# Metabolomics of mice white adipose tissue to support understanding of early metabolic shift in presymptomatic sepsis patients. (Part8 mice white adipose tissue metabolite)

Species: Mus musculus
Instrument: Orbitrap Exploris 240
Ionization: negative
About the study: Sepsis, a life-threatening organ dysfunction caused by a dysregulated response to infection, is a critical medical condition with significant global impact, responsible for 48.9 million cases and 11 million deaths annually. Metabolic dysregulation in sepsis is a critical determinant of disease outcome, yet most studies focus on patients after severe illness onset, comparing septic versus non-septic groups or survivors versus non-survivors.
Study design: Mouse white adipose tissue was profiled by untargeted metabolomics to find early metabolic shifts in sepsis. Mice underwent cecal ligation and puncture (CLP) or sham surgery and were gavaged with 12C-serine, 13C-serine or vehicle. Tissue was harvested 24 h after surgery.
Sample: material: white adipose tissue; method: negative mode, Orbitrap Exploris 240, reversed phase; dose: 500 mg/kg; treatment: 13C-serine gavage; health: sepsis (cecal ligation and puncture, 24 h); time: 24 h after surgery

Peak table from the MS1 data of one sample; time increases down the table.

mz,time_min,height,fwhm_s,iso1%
503.180,6.17,6.1e4,3,-
443.176,6.17,5.2e4,3,-
859.407,6.18,3.3e5,3,106
552.782,6.18,2.0e5,3,52
817.396,6.18,1.8e5,3,82
421.126,6.18,1.7e5,3,-
343.110,6.18,1.4e5,3,-
318.167,6.18,1.3e5,3,-
593.317,6.18,1.3e5,3,51
346.162,6.19,2.4e5,3,18
148.044,6.19,1.3e5,3,-
142.051,6.19,1.3e5,3,-
173.082,6.19,8.7e4,4,-
376.155,6.19,8.7e4,3,-
364.036,6.20,3.8e5,3,-
117.056,6.20,3.5e5,3,-
370.002,6.20,3.3e5,3,-
379.112,6.20,3.2e5,3,15
354.008,6.20,2.5e5,3,-
335.034,6.20,1.5e5,3,-
330.113,6.20,1.2e5,3,-
371.999,6.20,1.0e5,3,-
359.974,6.20,9.9e4,3,-
325.005,6.20,9.9e4,3,-
882.462,6.20,9.2e4,3,60
356.004,6.20,7.7e4,3,-
344.165,6.20,7.0e4,3,-
360.981,6.20,6.9e4,3,-
530.208,6.20,6.8e4,6,-
556.258,6.20,6.7e4,3,-
452.192,6.20,6.6e4,3,-
303.096,6.20,6.1e4,3,-
361.971,6.20,5.6e4,3,-
334.026,6.20,5.0e4,3,-
485.223,6.21,2.2e5,3,22
272.162,6.21,1.3e5,3,-
430.210,6.21,1.1e5,3,-
434.226,6.21,8.2e4,3,-
550.298,6.21,8.0e4,4,-
374.157,6.21,7.8e4,5,-
774.858,6.21,6.5e4,3,59
389.984,6.21,6.4e4,3,-
405.251,6.22,3.8e5,3,-
145.051,6.22,3.7e5,3,-
129.056,6.22,3.7e5,3,-
371.230,6.22,2.0e5,3,19
388.173,6.22,1.8e5,3,-
407.207,6.22,1.5e5,3,-
470.226,6.22,1.4e5,3,48
514.214,6.22,1.4e5,3,-
360.178,6.22,1.1e5,4,-
436.197,6.22,1.1e5,3,-
429.161,6.22,8.9e4,3,-
400.220,6.22,8.5e4,3,-
683.364,6.22,6.3e4,3,-
291.102,6.22,5.7e4,3,-
401.204,6.23,1.3e5,3,-
362.175,6.23,1.0e5,3,-
457.192,6.23,8.3e4,4,-
472.242,6.23,6.4e4,5,-
304.134,6.23,5.8e4,3,-
443.176,6.23,5.4e4,3,-
379.162,6.23,5.1e4,3,-
402.149,6.24,2.4e5,3,-
288.157,6.24,2.1e5,3,-
416.165,6.24,1.6e5,4,14
324.133,6.24,1.5e5,3,-
373.209,6.24,7.2e4,3,-
442.304,6.24,5.1e4,3,-
543.279,6.24,5.0e4,2,-
498.341,6.26,3.3e5,3,26
330.167,6.26,2.9e5,5,16
322.141,6.26,2.4e5,3,-
406.050,6.26,2.0e5,3,-
312.193,6.26,1.4e5,3,-
396.021,6.26,1.1e5,3,-
347.033,6.26,8.8e4,3,-
375.121,6.26,7.6e4,3,-
436.134,6.26,7.3e4,3,-
258.146,6.26,5.3e4,5,-
791.959,6.26,5.1e4,3,129
332.183,6.27,1.6e5,3,-
785.417,6.27,1.5e5,3,-
366.180,6.27,9.5e4,3,-
392.031,6.27,8.9e4,3,-
275.104,6.27,8.7e4,3,-
341.183,6.27,8.4e4,5,-
775.386,6.27,8.3e4,3,-
315.096,6.27,7.8e4,3,-
719.345,6.27,7.5e4,3,-
444.196,6.27,7.4e4,3,-
446.176,6.27,6.6e4,3,-
407.107,6.27,6.5e4,3,-
425.181,6.27,6.3e4,3,-
503.197,6.27,5.3e4,3,-
394.198,6.28,2.4e5,3,-
458.299,6.28,1.2e5,3,-
429.236,6.28,1.2e5,3,-
352.151,6.28,1.1e5,3,-
417.236,6.28,1.1e5,3,-
644.306,6.28,9.1e4,3,-
442.231,6.28,6.1e4,3,-
575.756,6.29,2.2e5,2,47
420.210,6.29,2.2e5,3,20
627.297,6.29,2.2e5,3,-
549.282,6.29,2.1e5,2,-
756.463,6.29,1.7e5,3,-
568.311,6.29,1.6e5,3,-
395.188,6.29,1.6e5,2,-
486.257,6.29,1.6e5,3,-
360.178,6.29,1.4e5,3,-
403.220,6.29,1.3e5,5,-
432.143,6.29,1.3e5,3,-
576.300,6.29,1.2e5,3,47
354.126,6.29,1.2e5,2,-
318.149,6.29,9.3e4,4,-
164.072,6.29,6.0e4,3,-
332.165,6.29,5.3e4,4,-
301.914,6.30,3.6e5,3,13
357.214,6.30,3.0e5,4,14
358.198,6.30,2.9e5,3,16
300.193,6.30,1.6e5,3,-
282.989,6.30,1.2e5,3,-
344.219,6.30,1.0e5,3,-
414.186,6.30,7.4e4,3,-
338.149,6.30,7.1e4,3,-
820.434,6.30,7.1e4,3,73
704.860,6.30,7.0e4,3,-
291.885,6.30,6.8e4,3,-
309.947,6.30,6.4e4,3,-
515.321,6.31,1.1e5,4,-
273.146,6.31,1.1e5,4,-
330.204,6.31,1.1e5,3,-
686.850,6.31,9.9e4,3,-
464.228,6.31,9.5e4,3,-
542.244,6.31,9.2e4,3,-
329.081,6.32,3.6e5,3,-
354.021,6.32,2.8e5,3,-
319.052,6.32,2.5e5,3,-
450.095,6.32,2.3e5,3,-
829.452,6.32,2.1e5,3,-
355.028,6.32,1.9e5,3,-
407.193,6.32,1.9e5,3,-
362.175,6.32,1.8e5,3,-
550.204,6.32,1.8e5,3,-
331.081,6.32,1.4e5,3,-
824.405,6.32,1.1e5,3,-
343.198,6.32,1.0e5,3,-
439.236,6.32,1.0e5,3,-
880.895,6.32,8.7e4,3,-
265.133,6.32,8.1e4,3,-
318.044,6.32,7.3e4,3,-
362.054,6.32,7.0e4,3,-
602.315,6.32,6.9e4,3,-
333.076,6.32,6.8e4,3,-
358.084,6.32,6.0e4,3,-
415.257,6.32,5.6e4,3,-
378.034,6.32,5.0e4,3,-
357.251,6.33,3.2e5,3,-
343.148,6.33,3.1e5,3,16
511.234,6.33,2.9e5,3,45
316.152,6.33,2.3e5,3,-
297.143,6.33,1.9e5,3,-
328.073,6.33,1.8e5,3,-
873.979,6.33,1.7e5,3,104
415.220,6.33,1.6e5,3,22
370.084,6.33,1.6e5,3,-
512.231,6.33,1.5e5,3,-
372.083,6.33,1.4e5,3,-
378.204,6.33,1.3e5,2,-
366.215,6.33,1.3e5,3,-
230.153,6.33,1.3e5,3,-
356.018,6.33,1.3e5,3,-
397.068,6.33,1.1e5,3,-
321.049,6.33,1.0e5,3,-
345.125,6.33,9.2e4,3,-
365.131,6.33,8.7e4,3,-
185.166,6.33,8.5e4,3,-
605.261,6.33,7.7e4,6,-
320.162,6.33,6.6e4,3,-
387.056,6.33,6.2e4,3,-
730.372,6.33,6.0e4,3,-
314.134,6.33,5.0e4,3,-
314.209,6.34,3.0e5,3,-
497.244,6.34,1.3e5,3,-
428.201,6.34,1.2e5,2,-
376.188,6.34,8.0e4,3,-
707.338,6.34,7.2e4,3,-
465.200,6.34,7.1e4,2,-
621.363,6.34,6.8e4,3,-
394.162,6.34,5.6e4,3,-
121.029,6.36,3.9e5,3,5
100.934,6.36,3.8e5,13,-
290.115,6.36,2.4e5,2,-
852.447,6.36,1.2e5,3,93
572.342,6.36,9.8e4,3,-
741.406,6.36,9.1e4,3,-
507.176,6.36,7.5e4,3,-
380.183,6.36,7.1e4,3,-
359.173,6.36,6.7e4,3,-
459.211,6.36,6.5e4,4,-
419.194,6.36,6.1e4,3,-
546.273,6.36,5.8e4,3,-
505.192,6.37,3.2e5,3,23
427.175,6.37,2.1e5,3,23
454.195,6.37,1.2e5,4,-
724.880,6.37,9.0e4,3,106
391.199,6.37,8.5e4,3,-
437.204,6.37,7.9e4,3,-
575.285,6.37,6.8e4,3,-
571.799,6.37,5.9e4,3,-
375.168,6.37,5.5e4,4,-
431.195,6.37,5.2e4,4,-
408.063,6.38,1.8e5,3,-
317.126,6.38,1.7e5,3,-
460.242,6.38,1.4e5,3,-
387.189,6.38,1.4e5,5,-
398.034,6.38,9.9e4,3,-
472.278,6.38,9.2e4,3,-
485.223,6.38,7.0e4,3,-
508.193,6.38,6.1e4,3,-
259.130,6.38,5.8e4,3,-
430.176,6.38,5.7e4,3,-
450.183,6.38,5.2e4,3,35
363.065,6.38,5.0e4,3,-
327.135,6.39,3.8e5,3,-
331.141,6.39,1.6e5,3,-
501.182,6.39,8.8e4,3,-
487.203,6.39,8.1e4,3,-
478.181,6.39,7.5e4,3,-
364.152,6.39,7.2e4,9,-
260.104,6.39,7.1e4,3,-
449.252,6.39,6.2e4,3,-
336.157,6.39,5.7e4,4,-
344.219,6.40,2.8e5,3,-
401.204,6.40,2.5e5,5,16
739.387,6.40,1.7e5,3,66
346.180,6.40,1.5e5,3,-
431.215,6.40,1.5e5,3,-
863.427,6.40,1.3e5,3,56
394.198,6.40,9.0e4,5,-
796.424,6.40,7.7e4,3,-
949.455,6.40,7.4e4,3,-
449.204,6.40,7.1e4,3,-
515.197,6.40,5.8e4,3,-
451.268,6.40,5.3e4,3,-
619.274,6.41,1.0e5,3,-
372.214,6.41,8.8e4,4,-
334.177,6.41,7.3e4,3,-
304.130,6.42,2.8e5,3,-
375.021,6.42,2.2e5,3,-
330.034,6.42,1.9e5,3,-
274.120,6.42,1.7e5,3,-
377.019,6.42,1.4e5,3,-
303.119,6.42,1.1e5,3,-
507.286,6.42,9.9e4,3,32
217.120,6.42,7.4e4,3,-
441.113,6.42,5.4e4,3,-
486.221,6.42,5.4e4,3,-
417.112,6.42,5.3e4,3,-
647.326,6.42,5.2e4,3,-
919.478,6.43,1.9e5,3,155
300.193,6.43,1.2e5,5,-
689.848,6.43,5.9e4,3,-
401.240,6.43,5.9e4,5,-
836.454,6.44,1.7e5,3,88
405.214,6.44,1.0e5,3,-
346.198,6.44,6.8e4,4,-
485.274,6.44,5.0e4,5,-
393.076,6.45,2.3e5,3,-
178.051,6.45,2.1e5,3,-
428.045,6.45,2.0e5,3,-
383.047,6.45,1.9e5,3,-
361.138,6.45,1.5e5,3,-
429.272,6.45,1.2e5,3,-
360.178,6.45,1.0e5,3,-
362.175,6.45,6.5e4,3,-
450.213,6.45,6.2e4,3,-
461.063,6.45,6.0e4,3,-
528.230,6.45,5.5e4,3,-
146.082,6.46,3.9e5,3,-
213.964,6.46,2.2e5,3,-
332.125,6.46,1.8e5,3,-
419.241,6.46,1.7e5,3,-
428.202,6.46,1.6e5,3,-
444.196,6.46,1.5e5,4,-
389.223,6.46,1.4e5,3,-
536.237,6.46,1.3e5,3,-
470.262,6.46,1.3e5,2,-
377.042,6.46,1.2e5,5,-
392.183,6.46,1.2e5,3,-
268.096,6.46,9.4e4,3,-
572.307,6.46,8.1e4,3,-
391.199,6.46,7.4e4,3,-
390.134,6.48,1.0e5,3,-
246.992,6.48,9.6e4,3,-
751.365,6.48,6.6e4,3,-
357.214,6.49,3.5e5,3,-
562.300,6.49,2.4e5,3,-
378.065,6.49,2.1e5,3,-
428.288,6.49,1.9e5,3,25
406.199,6.49,1.7e5,3,-
343.096,6.49,1.0e5,3,-
451.219,6.49,7.3e4,3,-
311.159,6.49,6.9e4,3,-
348.160,6.49,6.9e4,3,-
505.307,6.50,3.3e5,3,-
332.165,6.50,2.8e5,3,-
908.450,6.50,9.8e4,3,46
446.158,6.50,6.1e4,3,-
488.273,6.50,5.7e4,5,-
375.121,6.51,3.1e5,3,-
396.022,6.51,2.0e5,3,-
371.266,6.51,1.5e5,3,-
344.219,6.51,1.4e5,3,-
361.053,6.51,9.3e4,3,-
318.149,6.51,8.0e4,3,-
444.247,6.51,7.4e4,3,-
351.024,6.51,6.9e4,3,-
378.203,6.52,2.3e5,3,23
486.257,6.52,1.6e5,4,-
318.110,6.52,1.4e5,3,-
307.130,6.52,1.4e5,3,-
271.166,6.52,1.2e5,3,-
614.317,6.52,1.1e5,3,-
507.320,6.52,8.3e4,2,-
444.227,6.52,6.2e4,5,-
492.197,6.52,6.1e4,3,-
431.251,6.52,5.8e4,3,-
377.133,6.53,3.8e5,3,18
363.065,6.53,3.6e5,3,17
421.224,6.53,2.1e5,4,22
353.036,6.53,2.0e5,3,-
390.170,6.53,1.8e5,3,-
388.005,6.53,1.7e5,3,-
331.128,6.53,1.7e5,3,-
399.273,6.53,1.6e5,3,-
513.305,6.53,1.4e5,3,-
448.242,6.53,1.3e5,4,25
389.013,6.53,1.2e5,3,-
404.068,6.53,1.2e5,3,-
406.067,6.53,1.0e5,3,-
508.995,6.53,9.8e4,3,-
431.053,6.53,9.7e4,3,-
390.002,6.53,9.6e4,3,-
362.057,6.53,7.6e4,3,-
392.219,6.53,7.5e4,3,-
628.335,6.53,7.4e4,2,-
642.350,6.53,7.3e4,6,-
348.118,6.53,7.2e4,3,-
355.033,6.53,7.1e4,3,-
391.010,6.53,6.9e4,3,-
541.270,6.53,6.3e4,3,-
478.181,6.53,5.8e4,5,-
112.988,6.53,5.4e4,13,-
102.949,6.54,3.6e5,29,-
508.241,6.54,1.5e5,3,-
440.034,6.54,1.5e5,3,-
421.209,6.54,1.2e5,3,-
443.252,6.54,7.3e4,5,-
409.105,6.54,6.8e4,3,-
744.329,6.54,6.2e4,3,-
598.235,6.54,6.1e4,3,-
596.312,6.54,5.8e4,3,-
145.051,6.55,8.3e4,4,-
663.377,6.55,8.2e4,3,-
489.237,6.55,6.4e4,5,-
785.897,6.55,6.2e4,3,72
599.273,6.55,6.1e4,3,-
373.188,6.56,3.4e5,3,-
457.192,6.56,1.4e5,3,-
403.200,6.56,1.0e5,5,-
555.278,6.56,9.8e4,3,-
401.240,6.56,7.0e4,4,-
618.318,6.58,1.4e5,3,53
416.144,6.58,1.3e5,3,-
291.102,6.58,1.2e5,3,-
447.074,6.58,1.1e5,3,-
775.854,6.58,6.7e4,3,-
829.442,6.58,6.4e4,3,-
430.181,6.59,2.0e5,3,-
546.330,6.59,1.9e5,3,-
334.177,6.59,1.4e5,5,-
362.175,6.59,1.4e5,3,-
472.058,6.59,1.2e5,3,-
392.183,6.59,9.9e4,5,-
403.219,6.59,8.6e4,3,-
422.194,6.59,8.3e4,5,-
395.123,6.59,6.9e4,3,-
476.168,6.59,5.4e4,3,-
357.164,6.60,3.1e5,3,-
571.314,6.60,3.0e5,3,-
715.401,6.60,2.4e5,3,40
211.018,6.60,1.4e5,3,-
368.036,6.60,1.2e5,3,-
279.148,6.60,7.9e4,3,-
370.033,6.60,7.8e4,3,-
577.243,6.60,7.5e4,2,-
417.217,6.60,7.2e4,3,-
431.215,6.60,5.5e4,3,-
